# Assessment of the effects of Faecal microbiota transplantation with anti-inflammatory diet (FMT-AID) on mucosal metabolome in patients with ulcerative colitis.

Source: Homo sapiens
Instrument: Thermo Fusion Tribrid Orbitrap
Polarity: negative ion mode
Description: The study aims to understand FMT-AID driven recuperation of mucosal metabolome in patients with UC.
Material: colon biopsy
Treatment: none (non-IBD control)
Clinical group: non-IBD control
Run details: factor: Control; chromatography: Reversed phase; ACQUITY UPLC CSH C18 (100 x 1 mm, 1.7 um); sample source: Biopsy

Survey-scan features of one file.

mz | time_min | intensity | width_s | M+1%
246.968 | 5.43 | 1.4e4 | 163 | -
475.032 | 5.43 | 9.6e3 | 7 | -
305.018 | 5.43 | 7.9e3 | 16 | -
169.014 | 5.43 | 5.3e3 | 20 | -
245.130 | 5.46 | 7.2e4 | 9 | -
98.956 | 5.46 | 4.1e4 | 369 | -
277.065 | 5.46 | 4.0e4 | 12 | -
91.013 | 5.46 | 3.9e4 | 14 | -
291.135 | 5.46 | 3.8e4 | 7 | -
583.360 | 5.46 | 3.2e4 | 7 | -
142.066 | 5.46 | 2.4e4 | 7 | -
668.096 | 5.46 | 1.8e4 | 110 | -
306.077 | 5.46 | 1.4e4 | 7 | -
112.023 | 5.46 | 8.8e3 | 444 | -
186.056 | 5.49 | 8.8e4 | 9 | -
227.140 | 5.49 | 4.1e4 | 18 | -
232.935 | 5.49 | 1.1e4 | 114 | -
446.072 | 5.49 | 7.3e3 | 18 | -
291.045 | 5.49 | 7.2e3 | 11 | -
422.963 | 5.49 | 6.6e3 | 30 | -
385.868 | 5.49 | 6.6e3 | 39 | -
371.003 | 5.49 | 5.3e3 | 12 | -
257.984 | 5.52 | 2.7e4 | 9 | -
732.288 | 5.52 | 2.4e4 | 7 | -
416.215 | 5.52 | 1.7e4 | 11 | -
227.104 | 5.52 | 1.7e4 | 12 | -
513.341 | 5.52 | 1.1e4 | 9 | -
90.996 | 5.52 | 9.4e3 | 39 | -
328.188 | 5.52 | 7.6e3 | 7 | -
97.959 | 5.52 | 7.2e3 | 53 | -
344.040 | 5.52 | 6.3e3 | 27 | -
219.051 | 5.55 | 7.1e4 | 11 | -
400.198 | 5.55 | 5.4e4 | 9 | -
249.038 | 5.55 | 3.5e4 | 7 | -
127.040 | 5.55 | 2.4e4 | 71 | -
219.088 | 5.55 | 1.9e4 | 14 | -
176.035 | 5.55 | 1.4e4 | 34 | -
125.024 | 5.55 | 1.2e4 | 332 | -
356.831 | 5.55 | 7.2e3 | 9 | -
103.920 | 5.55 | 5.6e3 | 39 | -
606.075 | 5.58 | 6.5e4 | 229 | -
91.001 | 5.58 | 2.9e4 | 11 | -
251.114 | 5.58 | 2.1e4 | 7 | -
208.062 | 5.58 | 1.9e4 | 12 | -
192.067 | 5.58 | 1.3e4 | 18 | -
144.103 | 5.58 | 9.9e3 | 7 | -
330.167 | 5.58 | 8.5e3 | 14 | -
314.874 | 5.58 | 7.8e3 | 20 | -
140.012 | 5.58 | 6.8e3 | 32 | -
336.856 | 5.58 | 5.4e3 | 16 | -
90.994 | 5.61 | 4.3e4 | 16 | -
229.874 | 5.61 | 1.9e4 | 204 | -
456.176 | 5.61 | 1.1e4 | 9 | -
369.861 | 5.61 | 1.1e4 | 131 | -
161.082 | 5.61 | 1.1e4 | 21 | -
258.042 | 5.64 | 3.4e4 | 9 | -
188.093 | 5.64 | 1.0e4 | 11 | -
627.123 | 5.64 | 9.1e3 | 133 | -
150.982 | 5.64 | 7.7e3 | 69 | -
91.235 | 5.64 | 6.9e3 | 14 | -
190.888 | 5.64 | 6.3e3 | 9 | -
174.930 | 5.64 | 5.9e3 | 7 | -
163.897 | 5.64 | 5.8e3 | 7 | -
192.030 | 5.67 | 5.5e4 | 18 | -
128.959 | 5.67 | 1.9e4 | 389 | -
174.020 | 5.67 | 9.7e3 | 18 | -
576.864 | 5.67 | 7.7e3 | 16 | -
90.908 | 5.67 | 6.8e3 | 117 | -
90.773 | 5.67 | 6.4e3 | 14 | -
102.949 | 5.67 | 6.2e3 | 28 | -
184.950 | 5.67 | 5.6e3 | 21 | -
91.013 | 5.69 | 4.6e4 | 20 | -
146.923 | 5.69 | 3.4e4 | 21 | -
229.156 | 5.69 | 2.0e4 | 11 | -
427.220 | 5.69 | 1.5e4 | 7 | -
89.034 | 5.69 | 1.1e4 | 53 | -
222.950 | 5.69 | 9.7e3 | 69 | -
116.942 | 5.69 | 8.7e3 | 103 | -
156.895 | 5.69 | 7.6e3 | 71 | -
132.012 | 5.69 | 6.8e3 | 18 | -
310.937 | 5.69 | 6.5e3 | 12 | -
174.982 | 5.69 | 6.5e3 | 34 | -
164.072 | 5.69 | 5.8e3 | 28 | -
393.123 | 5.72 | 2.9e4 | 80 | -
220.062 | 5.72 | 9.6e3 | 16 | -
146.025 | 5.72 | 9.0e3 | 30 | -
314.172 | 5.72 | 8.5e3 | 12 | -
249.034 | 5.72 | 7.8e3 | 16 | -
173.118 | 5.72 | 6.3e3 | 21 | -
284.162 | 5.75 | 1.9e4 | 12 | -
150.982 | 5.75 | 7.5e3 | 73 | -
128.017 | 5.75 | 7.3e3 | 14 | -
147.032 | 5.75 | 6.8e3 | 12 | -
114.056 | 5.75 | 6.8e3 | 12 | -
346.056 | 5.75 | 6.7e3 | 37 | -
322.003 | 5.78 | 3.3e4 | 16 | -
320.009 | 5.78 | 1.7e4 | 14 | -
444.247 | 5.78 | 1.0e4 | 7 | -
137.036 | 5.78 | 6.3e3 | 11 | -
109.029 | 5.78 | 5.2e3 | 16 | -
